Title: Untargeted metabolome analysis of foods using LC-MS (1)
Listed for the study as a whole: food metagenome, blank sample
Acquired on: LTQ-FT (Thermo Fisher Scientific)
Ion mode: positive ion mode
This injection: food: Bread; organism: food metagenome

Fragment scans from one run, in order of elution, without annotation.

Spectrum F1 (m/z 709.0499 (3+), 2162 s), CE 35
strong (>30%): 636.959 690.951 696.470 697.154 821.176 990.078 990.773 1913.837 1937.191
medium (5-30%): 485.340 626.871 635.447 652.030 677.095 681.173 684.723 690.125 691.752 692.896 699.522 839.839 926.387 1866.987 1894.554 1923.490 1930.083 1962.909 1991.858

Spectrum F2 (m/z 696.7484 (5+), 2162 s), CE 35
strong (>30%): 678.761 682.021 801.737 806.383 822.750
medium (5-30%): 629.476 638.238 648.099 648.935 661.399 662.189 665.084 671.456 686.077 737.306 769.130 770.103 771.527 797.389 799.403 971.532 1861.777 1927.415 1956.873 1964.686 1984.264 1993.894 1998.545

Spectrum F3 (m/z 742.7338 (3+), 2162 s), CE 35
strong (>30%): 703.302 821.282 990.393
medium (5-30%): 586.426 587.375 660.676 715.836 716.594 720.218 725.387 729.241 731.344 734.237 796.534 871.821 923.843 926.065 926.708 935.975 936.912 941.786 982.719 991.082 992.870 1968.756 1972.274 1984.662 1997.750

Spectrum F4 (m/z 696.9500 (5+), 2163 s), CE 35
strong (>30%): 642.507 649.167 664.834 678.850 682.158 779.883 797.768 801.971 806.192 806.805 822.301 1965.792 1994.472
medium (5-30%): 641.843 655.981 661.311 676.657 683.167 741.620 765.079 769.456 770.258 799.337 822.992 888.572 889.535 971.299 1983.214

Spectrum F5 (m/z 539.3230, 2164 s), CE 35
strong (>30%): 247.184 248.194 275.191 319.330 521.377 522.389
medium (5-30%): 204.099 346.036 360.285 375.407 377.424 393.409 407.487 465.255 482.298 496.525 497.183 507.305 509.975 517.587 519.385 527.159 528.184 529.473 530.222
weak (<5%): 203.027 489.256 518.597

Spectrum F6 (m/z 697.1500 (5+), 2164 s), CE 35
strong (>30%): 642.253 682.190 770.239 801.931 806.214 822.281 1939.294 1985.541
medium (5-30%): 612.533 638.540 647.986 649.219 659.341 661.251 664.797 671.162 675.510 678.578 682.943 685.999 765.239 769.297 807.006 816.564 888.490 971.521 1991.566 1998.059

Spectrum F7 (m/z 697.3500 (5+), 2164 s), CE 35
strong (>30%): 642.218 648.100 661.297 682.768 769.267 770.329 801.887 806.109 806.722 971.469 1816.150 1916.408 1967.031 1976.928
medium (5-30%): 625.946 666.581 676.591 678.605 741.682 758.709 771.432 780.001 822.397 823.227 1866.449 1889.817 1947.588 1981.480

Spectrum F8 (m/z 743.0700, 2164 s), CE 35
strong (>30%): 586.300 703.425 715.957 723.988 725.067 731.290
medium (5-30%): 397.267 568.602 580.361 587.297 647.685 652.066 661.302 664.314 681.034 687.551 688.936 693.504 697.419 701.176 705.772 714.474 716.791 720.541 726.238 727.347 728.539 733.945

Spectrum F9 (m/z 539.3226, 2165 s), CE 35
strong (>30%): 248.221 275.245 319.284 360.205 393.391 521.391 522.472
medium (5-30%): 191.189 204.173 247.135 331.411 346.328 375.296 465.448 473.033 496.523 525.231 529.764
weak (<5%): 354.162 354.892 376.299 377.295 437.428 452.429 494.033 498.072 509.026 528.242

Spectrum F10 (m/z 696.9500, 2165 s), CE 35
strong (>30%): 641.506 642.387 648.228 661.519 664.979 667.524 676.309 678.494 682.351 685.093 686.077
medium (5-30%): 509.221 564.372 608.627 612.729 629.717 638.710 643.748 649.484 659.392 663.317 669.091 670.171 672.782 675.078 675.693 681.608 687.137

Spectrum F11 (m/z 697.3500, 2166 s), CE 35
strong (>30%): 638.753 642.295 643.042 648.020 649.011 659.195 661.348 664.785 675.168 676.264 678.577 682.608 685.986
medium (5-30%): 573.083 612.525 650.088 653.164 669.479 670.772 672.796 674.020 679.279 680.417 681.451 683.261 683.938 684.920 688.002

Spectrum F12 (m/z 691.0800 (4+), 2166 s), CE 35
strong (>30%): 658.042 660.350 665.033 820.793 853.972 882.910 886.010 886.669 888.567 889.228 1987.936
medium (5-30%): 654.200 666.760 672.671 675.740 679.235 679.955 825.255 840.032 853.215 859.875 877.495 883.691 913.096 1886.259 1970.768 1973.349 1977.634

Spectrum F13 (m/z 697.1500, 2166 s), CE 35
strong (>30%): 564.177 610.801 612.726 638.594 639.574 642.237 643.224 648.177 649.682 655.345 659.101 661.311 664.887 674.932 675.703 676.779 678.698 682.299 684.512 685.827 687.307
medium (5-30%): 406.925 623.701 628.401 644.423 656.399 682.901 683.690

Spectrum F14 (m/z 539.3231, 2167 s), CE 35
strong (>30%): 248.210 275.230 319.318 360.316 393.393 521.428 522.407
medium (5-30%): 191.162 204.177 247.198 346.375 375.367 465.268 496.473 505.394 510.253 527.589 529.969
weak (<5%): 261.126 349.325 377.286 439.181 479.256 490.094 497.483 502.553 518.444 523.297

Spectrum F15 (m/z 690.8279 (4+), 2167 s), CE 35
strong (>30%): 658.088 886.213 889.030 1951.700 1968.669 1981.663 1987.524 1988.740 1999.572
medium (5-30%): 653.338 654.359 665.044 679.631 680.590 853.828 859.962 882.810 883.896 887.039 892.032 1925.532 1928.257 1929.998 1956.176 1962.949 1985.957 1989.870 1996.451

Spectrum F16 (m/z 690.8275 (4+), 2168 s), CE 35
strong (>30%): 658.160 665.395 680.165 885.843 886.559 888.615 889.401 1891.481 1943.964 1974.296 1988.694 1998.824
medium (5-30%): 660.333 664.686 669.336 675.639 820.463 853.342 854.301 859.805 860.529 877.097 1924.310 1970.824 1972.910 1975.368 1979.234 1996.884

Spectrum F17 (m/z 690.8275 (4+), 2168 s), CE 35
strong (>30%): 658.309 665.015 680.063 821.021 886.180 886.881 888.759 889.417
medium (5-30%): 654.259 657.703 660.089 660.742 665.793 679.120 680.997 684.293 811.447 839.794 853.900 854.876 860.352 877.523 883.479 1912.331 1919.147 1952.114 1982.213 1984.445

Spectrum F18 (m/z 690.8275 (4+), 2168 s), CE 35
strong (>30%): 658.018 665.042 680.196 853.952 882.906 886.256 889.194 1979.271 1981.711 1987.735
medium (5-30%): 653.534 659.509 660.461 666.866 669.230 821.260 859.747 860.453 876.896 888.504 892.225 913.216 1950.550 1965.852 1971.731 1990.120 1995.331 1998.862

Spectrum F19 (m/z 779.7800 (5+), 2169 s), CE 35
strong (>30%): 761.869 919.243 923.749
medium (5-30%): 735.675 739.144 740.721 743.465 758.139 762.984 766.409 767.775 887.014 924.918 947.582 952.132 1969.411 1984.275 1992.835 1994.067 1999.665
weak (<5%): 733.767 744.400 747.118 760.348 926.283 1957.422 1980.643 1995.312

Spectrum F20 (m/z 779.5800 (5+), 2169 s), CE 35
strong (>30%): 761.550 919.224 923.694 1846.092 1945.092 1970.462 1981.370 1987.194 1990.456
medium (5-30%): 735.521 739.306 758.238 762.336 765.526 766.986 881.935 887.854 951.716 1863.290 1880.335 1888.420 1920.233 1931.607 1957.055 1962.205 1967.261 1980.382 1996.436

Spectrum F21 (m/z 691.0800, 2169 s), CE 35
strong (>30%): 658.024 664.987 679.948
medium (5-30%): 629.153 634.236 635.628 641.554 653.472 654.293 655.298 659.788 660.547 661.169 662.984 666.290 667.136 668.666 673.117 673.864 675.750 678.006 682.172
weak (<5%): 609.225 647.555 651.284 674.499 677.029 680.860

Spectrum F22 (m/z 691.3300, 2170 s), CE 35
strong (>30%): 658.102 664.882 679.719
medium (5-30%): 626.263 635.480 645.780 650.756 652.192 653.727 660.540 661.492 665.524 666.945 669.314 670.654 671.986 673.372 675.483 676.960 677.928 680.467 682.189 684.021
weak (<5%): 616.352 628.161 640.727 649.530 678.882

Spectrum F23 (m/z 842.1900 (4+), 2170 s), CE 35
strong (>30%): 828.416 1988.129
medium (5-30%): 779.546 798.571 806.128 815.202 816.565 821.034 823.889 928.490 973.867 1038.071 1847.492 1860.049 1867.200 1881.620 1929.350 1966.854 1967.898 1970.392 1972.223 1979.506 1984.627 1988.937 1990.859
weak (<5%): 747.251 1031.969 1050.027

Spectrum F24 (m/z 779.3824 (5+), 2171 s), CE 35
strong (>30%): 761.713 919.197 923.704 1987.657
medium (5-30%): 735.674 739.221 758.126 762.557 766.065 952.107 1943.461 1979.190 1980.670 1993.740
weak (<5%): 740.443 754.761 891.359 894.610 919.864 947.681 1851.003 1895.034 1938.630 1948.394 1952.577 1962.206 1990.350 1992.075

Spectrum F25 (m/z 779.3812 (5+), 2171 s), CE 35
strong (>30%): 761.639 923.628 1940.124 1982.399 1997.122
medium (5-30%): 735.642 739.054 752.943 756.739 758.217 919.185 951.988 1911.708 1920.983 1949.908 1954.160 1955.544 1960.437 1963.809 1968.444 1971.059 1985.631 1987.437 1992.497 1995.027 1996.516
weak (<5%): 760.778 1989.985

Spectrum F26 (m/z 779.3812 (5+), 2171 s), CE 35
strong (>30%): 761.839 919.363 923.792
medium (5-30%): 735.706 739.220 758.246 759.106 765.141 766.034 887.190 947.521 952.247 1667.359 1899.167 1912.198 1916.031 1925.311 1928.646 1939.077 1967.182 1967.908 1969.173 1987.582 1992.725 1993.926
weak (<5%): 754.645 763.227 891.531

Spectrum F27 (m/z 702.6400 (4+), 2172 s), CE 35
strong (>30%): 817.707 887.784 1970.670 1995.009
medium (5-30%): 492.974 687.240 782.191 811.820 884.677 912.069 983.119 1926.757 1927.900 1936.508
weak (<5%): 357.254 520.540 622.930 678.451 689.898 838.715 844.419 882.207 909.662 982.479 1039.647 1902.227 1961.206 1990.000

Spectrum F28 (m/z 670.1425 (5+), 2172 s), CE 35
strong (>30%): 642.913 646.506 648.128 780.476 1986.192
medium (5-30%): 487.620 496.313 585.584 609.950 620.164 624.055 653.484 655.829 659.728 661.213 699.818 750.878 757.784 775.148 779.518 793.416 803.370 807.907 821.016 861.836 1927.185 1972.334 1973.652

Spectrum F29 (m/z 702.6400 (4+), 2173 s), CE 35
strong (>30%): 817.758 887.828
medium (5-30%): 655.612 811.497 884.693 912.224 982.868 1945.096 1999.291
weak (<5%): 357.228 492.913 520.712 658.967 735.704 782.023 843.355 869.870 881.979 888.792 889.884 909.587 1039.640 1878.056 1880.509 1969.509 1970.671 1976.553 1978.663

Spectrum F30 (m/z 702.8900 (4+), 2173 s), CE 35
strong (>30%): 817.766 887.900
medium (5-30%): 884.747 912.216 983.104 1907.810 1926.985 1947.673
weak (<5%): 357.260 492.815 520.516 622.923 655.405 688.216 782.018 782.727 811.823 843.430 881.610 887.291 982.473 984.523 1039.579 1958.339 1960.117 1986.806 1990.519 1997.821
